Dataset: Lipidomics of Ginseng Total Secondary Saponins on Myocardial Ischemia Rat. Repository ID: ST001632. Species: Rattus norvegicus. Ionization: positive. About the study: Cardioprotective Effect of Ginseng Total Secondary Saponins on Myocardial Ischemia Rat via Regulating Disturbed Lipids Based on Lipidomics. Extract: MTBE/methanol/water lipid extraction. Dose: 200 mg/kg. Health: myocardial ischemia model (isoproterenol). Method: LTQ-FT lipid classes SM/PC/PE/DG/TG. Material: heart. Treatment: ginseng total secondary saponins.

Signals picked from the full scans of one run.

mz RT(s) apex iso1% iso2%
814.577 587 5.9e4 44 12
546.353 587 8.8e3 - -
502.293 587 7.6e3 - -
526.293 587 6.3e3 - -
946.429 587 6.0e3 - -
461.264 588 7.3e3 - -
591.296 591 7.5e3 - -
439.133 601 2.9e4 - -
654.331 601 2.8e4 37 -
441.132 601 1.0e4 - -
552.402 601 9.7e3 - -
403.232 602 9.0e3 - -
510.355 605 7.2e3 - -
793.598 613 9.2e3 - -
679.511 614 3.0e4 32 -
809.621 614 9.5e3 - -
696.537 614 8.4e3 - -
425.214 617 1.9e4 21 -
792.595 622 2.4e4 - -
502.293 622 5.9e3 - -
927.661 625 1.7e4 46 -
404.236 625 6.1e3 - -
814.577 626 8.1e4 51 9
701.493 626 6.8e4 30 11
403.232 626 3.5e4 17 -
471.105 626 3.0e4 - -
473.103 626 1.2e4 - -
733.453 630 1.6e4 - -
425.214 631 2.2e4 28 -
722.412 634 8.2e3 - -
524.371 634 7.9e3 - -
717.457 635 1.6e5 48 8
738.387 635 3.3e4 46 -
490.425 635 8.1e3 - -
489.295 636 2.6e4 23 -
467.313 636 1.7e4 - -
526.293 636 6.8e3 - -
425.215 639 2.1e4 - -
554.176 641 1.3e4 - -
942.546 644 9.8e4 51 10
403.232 644 5.0e4 22 -
925.519 644 4.8e4 50 11
947.501 645 1.2e4 69 -
559.418 647 1.1e4 - -
545.402 649 1.0e4 - -
442.389 650 4.7e4 33 -
447.344 650 3.7e4 - -
463.318 651 9.2e3 - -
860.667 651 7.3e3 - -
792.595 655 1.5e4 - -
772.613 655 7.9e3 - -
814.577 656 6.2e4 42 -
701.493 656 5.1e4 39 -
927.661 656 1.5e4 54 -
448.348 656 1.0e4 - -
696.538 656 6.8e3 - -
477.394 659 1.0e4 - -
815.490 660 1.4e4 - -
420.259 660 6.4e3 - -
803.542 661 4.2e5 52 15
413.266 661 2.1e5 21 -
798.587 661 1.3e5 45 14
429.240 661 7.0e4 30 -
819.517 661 3.5e4 44 -
414.269 662 5.4e4 - -
495.404 662 1.2e4 - -
436.342 662 1.1e4 - -
454.293 663 7.4e4 30 -
517.386 663 1.2e4 - -
413.258 663 7.9e3 - -
675.676 664 1.0e5 58 -
927.531 666 9.6e3 - -
863.482 669 1.2e4 - -
880.510 670 1.6e4 - -
944.563 670 1.3e4 - -
420.259 671 7.9e3 - -
463.378 673 7.8e4 35 -
404.236 673 8.7e3 - -
405.300 673 6.8e3 - -
930.525 674 2.4e4 - -
942.546 676 1.5e5 54 12
925.520 676 8.0e4 51 -
835.521 676 2.6e4 - -
512.467 676 1.9e4 - -
947.501 677 1.9e4 - -
856.510 678 1.3e4 - -
793.598 679 1.1e4 - -
927.660 680 1.7e4 - -
473.318 681 4.7e4 - -
490.344 681 2.8e4 - -
882.525 683 7.0e5 43 12
887.480 683 9.6e4 49 -
476.329 683 6.0e4 - -
809.621 683 3.1e4 - -
793.599 683 2.1e4 - -
865.498 684 3.7e5 47 11
599.503 684 5.0e4 38 -
519.360 684 2.5e4 - -
441.263 684 1.5e4 - -
909.462 685 1.9e4 - -
810.625 687 1.3e4 - -
696.536 687 1.3e4 - -
865.463 688 1.2e4 - -
885.533 689 1.3e4 - -
883.491 689 7.8e3 - -
679.511 690 6.2e4 42 -
792.595 690 5.2e4 - -
836.543 690 3.9e4 45 -
801.552 694 7.1e4 54 16
868.509 694 9.9e3 - -
886.559 695 1.8e4 50 -
908.539 696 6.8e3 - -
788.543 698 3.2e4 - -
717.554 698 1.2e4 - -
413.266 700 1.7e4 - -
828.553 702 4.6e4 50 -
878.569 703 5.1e5 56 19
675.543 703 1.7e5 41 -
865.498 704 3.2e5 - -
429.373 704 1.8e5 28 -
900.549 704 5.4e4 - -
786.506 704 5.0e4 - -
599.503 704 3.8e4 - -
887.481 704 3.6e5 46 -
805.557 704 2.5e5 - -
469.365 704 1.7e5 32 -
915.741 704 1.3e5 59 -
867.516 704 8.6e4 61 -
826.535 704 6.5e4 - -
804.522 704 1.4e4 - -
701.558 705 2.4e6 37 9
778.538 705 4.6e5 51 -
723.540 705 1.4e5 49 -
814.577 705 9.4e4 46 -
754.537 705 8.7e4 - -
884.542 705 5.1e4 - -
927.662 705 2.5e4 - -
780.553 706 6.3e5 43 -
900.560 706 4.2e4 45 -
802.534 706 3.9e4 - -
804.553 708 4.7e5 - -
806.559 708 6.6e4 - -
854.568 709 1.1e6 60 16
876.550 709 1.0e5 - -
896.541 710 1.0e5 - -
788.543 710 7.1e4 - -
879.514 710 5.0e4 - -
885.544 712 1.3e4 - -
830.568 713 1.9e6 51 13
754.537 713 1.6e5 47 -
852.550 713 7.4e4 78 -
415.284 713 5.1e4 - -
876.559 714 1.3e5 46 -
812.522 714 2.9e4 - -
762.506 715 3.4e4 - -
831.519 715 1.2e4 - -
730.538 716 1.8e5 46 -
780.553 717 1.2e6 47 9
902.575 717 2.4e5 53 -
792.553 717 8.0e4 - -
856.585 717 7.5e4 - -
788.522 718 6.1e5 45 -
756.553 720 4.6e5 41 -
832.585 721 1.2e5 67 -
878.575 721 1.1e5 38 -
806.505 721 2.4e4 - -
807.515 721 2.3e4 - -
403.284 722 1.4e5 - -
806.537 722 1.0e5 64 -
828.550 722 9.4e4 - -
782.568 723 3.7e6 46 12
764.543 723 1.0e5 - -
804.550 723 7.9e4 - -
807.612 723 3.1e4 - -
768.553 724 1.8e5 41 -
744.553 727 1.1e5 49 -
806.568 728 5.3e6 50 12
403.284 728 1.4e5 57 -
703.574 729 2.1e6 42 8
740.522 730 2.8e5 48 -
706.537 731 2.7e5 - -
832.584 732 1.1e6 50 15
729.590 732 2.3e5 39 -
904.591 733 4.3e5 48 13
764.522 734 6.6e5 47 11
732.553 734 3.8e5 40 -
782.538 734 1.5e5 77 -
782.568 736 9.9e6 45 11
783.638 737 4.2e4 - -
790.536 739 2.3e5 50 -
758.568 740 4.9e6 48 10
808.584 740 1.3e6 47 13
784.584 743 4.5e6 43 12
740.521 743 4.7e5 43 -
720.553 744 7.1e4 - -
766.537 745 4.3e5 43 -
716.522 746 5.4e5 37 -
746.569 746 1.3e5 - -
796.584 747 7.2e5 45 -
768.589 749 2.8e5 51 -
834.599 749 5.2e6 53 13
742.537 749 4.2e5 50 -
417.300 749 1.6e5 - -
772.584 750 3.3e5 47 -
794.604 751 1.5e5 - -
734.568 753 2.9e6 44 8
731.605 753 6.4e5 40 -
760.584 755 2.6e6 49 10
836.616 755 4.3e5 47 -
810.599 758 7.6e6 50 12
792.552 758 9.1e5 40 12
405.300 758 2.4e5 - -
786.599 761 8.0e6 47 12
786.570 763 2.0e5 53 -
786.494 763 3.4e4 - -
768.553 766 1.9e6 49 13
634.540 766 3.5e5 54 -
836.615 766 3.1e5 - -
748.585 766 1.1e5 - -
812.617 766 5.1e5 56 -
824.615 767 3.7e5 59 -
774.599 767 2.1e5 54 -
720.589 768 1.6e5 61 -
744.553 769 1.4e6 49 10
796.620 769 7.7e4 - -
838.631 770 1.1e6 54 16
746.605 770 5.1e5 50 -
794.569 770 4.8e5 44 -
800.615 770 4.5e5 38 -
759.572 771 5.2e4 - -
782.568 772 2.4e5 45 24
770.569 772 1.1e5 - -
834.599 773 7.7e4 - -
762.600 774 1.6e6 45 -
788.557 775 5.4e4 - -
796.584 775 3.4e5 44 -
762.572 775 5.4e4 - -
788.615 776 7.6e6 44 11
759.636 777 8.6e5 42 -
814.631 778 4.2e5 55 -
811.668 779 4.2e5 57 21
785.652 780 6.6e5 38 -
636.556 781 1.5e5 - -
566.550 781 1.4e5 - -
746.569 783 8.0e5 46 11
592.566 783 1.5e5 - -
840.647 783 5.6e4 - -
686.571 783 1.3e5 - -
834.600 783 8.8e4 - -
802.631 784 2.8e5 41 -
760.584 784 1.6e5 - -
782.569 784 1.5e5 48 -
758.569 784 1.1e5 - -
866.663 784 8.1e4 - -
638.571 785 1.3e5 - -
784.585 785 7.0e4 - -
836.617 785 3.6e4 - -
773.652 786 4.9e5 46 -
748.621 786 1.3e5 - -
680.479 787 1.4e6 48 13
663.453 787 6.3e5 48 -
723.510 787 9.7e4 63 -
731.491 787 7.8e4 - -
799.668 788 3.8e5 52 -
688.587 791 5.6e4 - -
662.571 792 1.2e6 47 -
610.184 792 1.3e5 - -
793.557 792 3.3e4 - -
790.632 792 1.5e5 54 -
667.526 792 1.1e5 48 -
816.647 793 2.9e5 43 -
947.721 793 5.8e4 - -
972.733 793 4.3e4 - -
769.556 794 4.6e4 - -
866.661 794 3.7e4 - -
835.603 794 3.4e4 - -
813.683 796 1.8e6 - -
787.667 797 2.1e6 50 10
638.571 797 1.5e5 45 -
809.649 797 7.9e4 - -
868.677 797 6.9e4 - -
842.663 797 6.9e4 - -
406.842 797 4.2e4 - -
788.599 797 2.6e4 - -
814.687 799 9.5e5 26 -
594.582 800 2.2e5 32 -
835.665 800 6.4e4 49 -
646.613 802 2.2e5 39 -
620.597 802 2.1e5 46 -
602.587 802 4.8e4 - -
400.842 807 2.4e4 - -
856.678 807 2.3e4 - -
801.683 808 1.2e6 44 11
823.665 808 1.1e5 50 -
832.582 808 2.8e4 - -
827.699 809 9.9e4 - -
608.597 809 3.8e4 - -
764.521 810 8.9e3 - -
620.561 811 8.4e4 37 -
765.520 811 3.2e4 - -
744.592 812 6.2e5 55 16
727.566 812 9.2e4 57 -
749.547 812 5.0e4 62 -
818.663 812 2.7e4 - -
634.613 812 2.6e5 37 -
974.750 812 1.4e5 53 -
616.602 812 6.2e4 - -
894.694 812 6.2e4 - -
844.679 812 4.8e4 - -
656.594 812 4.2e4 - -
808.583 812 3.1e4 - -
814.577 812 3.0e4 - -
823.667 812 2.0e4 - -
745.557 813 2.2e4 - -
684.202 816 1.1e5 37 27
870.695 816 4.9e4 78 -
837.681 817 1.6e5 66 -
815.699 818 2.4e6 47 12
407.849 818 5.8e4 - -
841.715 818 5.4e4 - -
790.533 818 1.3e4 - -
604.602 820 5.0e4 54 -
631.621 820 3.8e4 - -
622.613 821 2.3e5 38 -
649.632 821 1.6e5 - -
644.595 821 4.2e4 - -
630.618 822 9.5e4 - -
648.628 823 3.9e5 - -
670.610 823 7.0e4 42 -
650.636 823 4.5e4 - -
793.598 824 2.0e4 - -
734.569 824 1.6e4 - -
814.686 824 1.2e4 - -
817.718 827 1.8e4 - -
622.576 828 1.6e5 44 -
829.715 828 1.3e5 49 17
643.506 828 6.1e4 - -
627.532 828 4.2e4 37 -
636.628 831 2.5e5 45 10
662.644 831 5.6e4 - -
618.618 831 5.4e4 50 -
658.610 831 4.9e4 45 -
872.709 835 2.0e4 - -
834.600 836 1.2e4 - -
814.533 836 7.4e3 - -
680.515 838 2.3e4 - -
863.665 841 1.4e5 59 -
843.731 841 4.2e4 - -
812.510 841 2.6e4 - -
813.761 842 2.4e4 - -
812.653 843 9.8e6 53 16
795.628 843 7.9e5 57 15
406.327 843 2.8e5 54 -
817.610 843 2.3e5 81 20
650.644 843 2.3e5 45 -
840.685 843 1.3e5 41 -
834.587 843 1.1e5 - -
632.634 843 7.2e4 - -
701.493 843 6.1e4 - -
813.727 843 4.2e4 - -
813.693 843 4.2e4 - -
813.572 843 3.5e4 - -
813.604 843 4.9e4 - -
813.686 843 2.6e4 - -
927.660 844 3.9e4 - -
833.584 845 1.4e5 - -
758.221 847 4.8e4 55 -
815.701 849 2.1e4 - -
1073.309 849 1.8e4 - -
702.495 849 1.1e4 - -
786.600 850 5.2e4 39 -
792.553 850 3.4e4 49 -
744.553 850 2.2e4 - -
665.663 852 1.6e4 - -
782.569 853 2.2e4 - -
664.659 854 3.2e4 - -
814.688 855 7.4e3 - -
813.685 860 9.6e3 - -
808.583 860 7.8e3 - -
928.664 861 6.0e3 - -
790.535 862 9.7e3 - -
794.602 864 6.9e3 - -
696.536 865 1.4e4 - -
425.214 865 1.0e4 - -
784.585 865 9.8e3 - -
764.675 865 9.7e3 - -
816.705 866 1.3e4 - -
918.754 866 8.5e3 - -
764.522 866 7.2e3 - -
842.721 866 1.3e4 - -
894.754 867 2.8e4 72 -
868.738 868 1.8e4 - -
678.675 868 1.4e4 - -
808.585 869 1.1e4 - -
944.770 870 2.1e4 63 -
927.661 876 1.0e4 - -
815.581 877 2.2e4 - -
901.647 878 6.3e4 66 -
880.680 878 4.1e4 57 -
440.358 878 3.1e4 61 -
